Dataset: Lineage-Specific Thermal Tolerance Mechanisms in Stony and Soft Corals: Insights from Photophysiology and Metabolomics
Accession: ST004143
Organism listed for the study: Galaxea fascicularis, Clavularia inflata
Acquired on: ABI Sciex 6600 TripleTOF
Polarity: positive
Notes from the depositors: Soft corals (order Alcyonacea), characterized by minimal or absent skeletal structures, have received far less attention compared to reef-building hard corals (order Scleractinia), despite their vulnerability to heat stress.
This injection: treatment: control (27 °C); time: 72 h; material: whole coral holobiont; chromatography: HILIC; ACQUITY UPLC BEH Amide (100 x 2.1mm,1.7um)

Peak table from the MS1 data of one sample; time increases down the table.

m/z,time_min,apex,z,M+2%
549.269,1.89,1.3e6,-,-
547.252,1.89,1.2e6,-,-
75.055,1.89,1.1e6,-,-
185.133,1.89,1.1e6,-,-
282.279,1.90,9.9e6,1,-
259.206,1.90,8.3e6,1,-
215.179,1.90,7.6e6,1,-
229.195,1.90,6.7e6,1,-
822.585,1.90,6.3e6,-,-
535.288,1.90,5.5e6,1,-
493.280,1.90,5.5e6,1,-
347.222,1.90,4.7e6,-,-
275.201,1.90,3.8e6,-,-
824.602,1.90,3.5e6,-,-
618.582,1.90,3.3e6,1,-
173.133,1.90,3.3e6,-,-
626.461,1.90,3.1e6,1,-
498.380,1.90,3.1e6,1,-
785.632,1.90,2.9e6,-,-
213.164,1.90,2.7e6,-,-
230.140,1.90,2.4e6,-,-
175.148,1.90,2.4e6,-,-
787.593,1.90,2.3e6,-,-
604.479,1.90,2.1e6,-,-
89.179,1.90,2.1e6,-,-
145.101,1.90,1.7e6,-,-
131.086,1.90,1.6e6,-,-
187.148,1.90,1.6e6,-,-
820.617,1.90,1.5e6,-,-
938.586,1.90,1.3e6,-,-
604.567,1.91,1.3e7,1,12
784.612,1.91,9.7e6,-,-
89.068,1.91,8.1e6,-,-
586.556,1.91,8.0e6,1,15
780.635,1.91,7.4e6,1,-
345.206,1.91,5.0e6,-,-
542.332,1.91,3.5e6,-,-
177.066,1.91,3.3e6,-,-
85.399,1.91,2.8e6,-,-
470.326,1.91,2.6e6,-,-
276.268,1.91,2.4e6,-,-
511.290,1.91,2.2e6,-,-
572.540,1.91,2.1e6,-,-
520.363,1.91,2.0e6,-,-
600.572,1.91,1.9e6,-,-
507.259,1.91,1.6e6,-,-
282.120,1.91,1.5e6,-,-
85.511,1.91,1.3e6,-,-
119.086,1.91,1.3e6,-,-
87.068,1.91,1.3e6,-,-
810.599,1.92,1.4e7,1,-
752.603,1.92,7.6e6,1,-
808.622,1.92,7.3e6,1,-
826.593,1.92,6.5e6,-,-
88.625,1.92,4.8e6,-,-
612.445,1.92,4.0e6,1,-
780.590,1.92,3.6e6,1,-
587.229,1.92,3.1e6,3,-
86.957,1.92,2.8e6,-,-
590.463,1.92,2.8e6,1,-
500.395,1.92,2.5e6,-,-
85.180,1.92,1.5e6,-,-
88.737,1.92,1.5e6,-,-
196.169,1.92,1.3e6,-,-
535.204,1.92,1.2e6,-,-
97.040,1.92,1.1e6,-,-
175.050,1.93,5.9e6,-,-
308.172,1.93,1.9e6,-,-
588.232,1.93,1.6e6,3,-
473.196,1.93,1.5e6,-,-
180.113,1.93,1.3e6,-,-
652.254,1.93,1.1e6,-,-
348.225,1.93,1.1e6,-,-
788.602,1.93,1.1e6,-,-
96.044,1.94,8.0e6,-,-
979.677,1.94,3.5e6,1,-
198.098,1.94,3.1e6,-,-
614.403,1.94,3.0e6,1,-
995.697,1.94,2.5e6,-,-
476.306,1.94,2.2e6,-,-
191.154,1.94,1.6e6,-,-
336.253,1.94,1.3e6,-,-
138.059,1.94,1.2e6,-,-
993.693,1.95,1.1e7,-,-
939.546,1.95,6.4e6,1,42
624.439,1.95,3.2e6,-,-
590.551,1.95,2.9e6,-,-
419.129,1.95,2.4e6,-,-
775.590,1.95,1.9e6,-,-
324.145,1.95,1.6e6,-,-
323.149,1.95,1.6e6,-,-
472.193,1.96,5.8e6,-,-
795.502,1.96,5.2e6,1,-
906.411,1.96,5.1e6,1,-
827.596,1.96,4.2e6,-,-
786.588,1.96,4.0e6,-,-
184.108,1.96,3.0e6,-,-
965.663,1.96,2.9e6,1,-
433.108,1.96,2.8e6,-,-
789.296,1.96,2.1e6,-,-
237.039,1.96,2.0e6,-,-
676.465,1.96,1.8e6,-,-
850.668,1.96,1.3e6,-,-
256.133,1.97,1.2e7,-,-
512.267,1.97,7.6e6,-,-
772.572,1.97,6.3e6,1,-
806.322,1.97,6.3e6,1,-
402.162,1.97,4.2e6,-,-
85.089,1.97,3.6e6,-,-
796.520,1.97,2.4e6,-,-
773.519,1.97,2.2e6,-,-
781.486,1.97,2.2e6,-,-
738.588,1.97,2.1e6,-,-
333.159,1.97,1.9e6,-,-
913.735,1.97,1.9e6,-,-
229.121,1.97,1.6e6,-,-
689.254,1.97,1.6e6,-,-
110.060,1.97,1.5e6,-,-
452.214,1.97,1.4e6,-,-
723.320,1.97,1.3e6,-,-
772.615,1.97,1.1e6,-,-
629.224,1.97,1.1e6,-,-
242.117,1.99,1.3e7,-,-
994.697,1.99,6.3e6,-,-
630.180,1.99,3.4e6,-,-
592.224,1.99,2.8e6,-,-
709.339,1.99,2.5e6,-,-
414.125,1.99,1.9e6,-,-
723.419,1.99,1.8e6,-,-
703.264,1.99,1.2e6,-,-
184.087,1.99,1.2e6,-,-
96.045,2.00,1.4e7,-,-
562.431,2.00,1.2e7,1,-
845.608,2.00,3.4e6,-,-
724.573,2.00,2.3e6,-,-
184.046,2.00,1.7e6,-,-
862.571,2.00,1.6e6,-,-
705.409,2.00,1.4e6,-,-
564.159,2.00,1.3e6,-,-
257.128,2.00,1.2e6,-,-
168.066,2.01,1.6e7,1,-
494.348,2.01,5.9e6,-,-
745.487,2.01,5.3e6,1,-
458.177,2.01,4.0e6,1,-
238.033,2.01,2.9e6,-,-
292.129,2.01,2.8e6,-,-
774.586,2.01,2.3e6,-,-
97.029,2.01,2.3e6,-,-
513.270,2.01,2.1e6,-,-
406.136,2.01,1.6e6,-,-
600.387,2.01,1.6e6,-,-
418.295,2.01,1.5e6,-,-
472.363,2.01,1.4e6,-,-
398.327,2.02,4.3e6,-,-
796.584,2.02,4.1e6,-,-
530.494,2.02,4.0e6,-,-
88.625,2.02,3.6e6,-,-
357.132,2.02,3.4e6,-,-
389.352,2.02,3.1e6,-,-
529.224,2.02,2.9e6,-,-
127.039,2.02,2.1e6,-,-
750.546,2.02,1.7e6,-,-
81.034,2.02,1.5e6,-,-
888.597,2.02,1.3e6,-,-
812.572,2.02,1.2e6,-,-
767.470,2.03,9.1e6,1,18
586.371,2.03,8.3e6,1,-
844.604,2.03,6.8e6,-,-
277.227,2.03,5.5e6,-,-
98.060,2.03,5.2e6,-,-
416.280,2.03,2.8e6,-,-
728.569,2.03,2.7e6,-,-
196.169,2.03,2.4e6,-,-
80.050,2.03,2.3e6,-,-
109.028,2.03,2.1e6,-,-
116.107,2.03,1.8e6,-,-
176.035,2.03,1.8e6,-,-
411.358,2.03,1.4e6,-,-
164.118,2.03,1.3e6,-,-
673.234,2.03,1.2e6,-,-
516.478,2.04,3.1e6,-,-
568.382,2.04,2.4e6,-,-
421.118,2.04,2.0e6,-,-
495.351,2.04,2.0e6,-,-
438.369,2.04,2.0e6,-,-
507.355,2.04,1.3e6,-,-
846.620,2.04,1.2e6,-,-
107.060,2.04,1.2e6,-,-
783.293,2.04,1.1e6,-,-
290.269,2.05,1.5e7,1,-
696.541,2.05,1.2e7,1,13
556.382,2.05,1.1e7,1,-
344.145,2.05,6.6e6,-,-
534.488,2.05,4.9e6,1,-
651.251,2.05,3.7e6,1,-
333.129,2.05,3.3e6,-,-
682.526,2.05,1.9e6,-,-
714.552,2.05,1.9e6,-,-
86.097,2.05,1.7e6,-,-
384.177,2.05,1.5e6,-,-
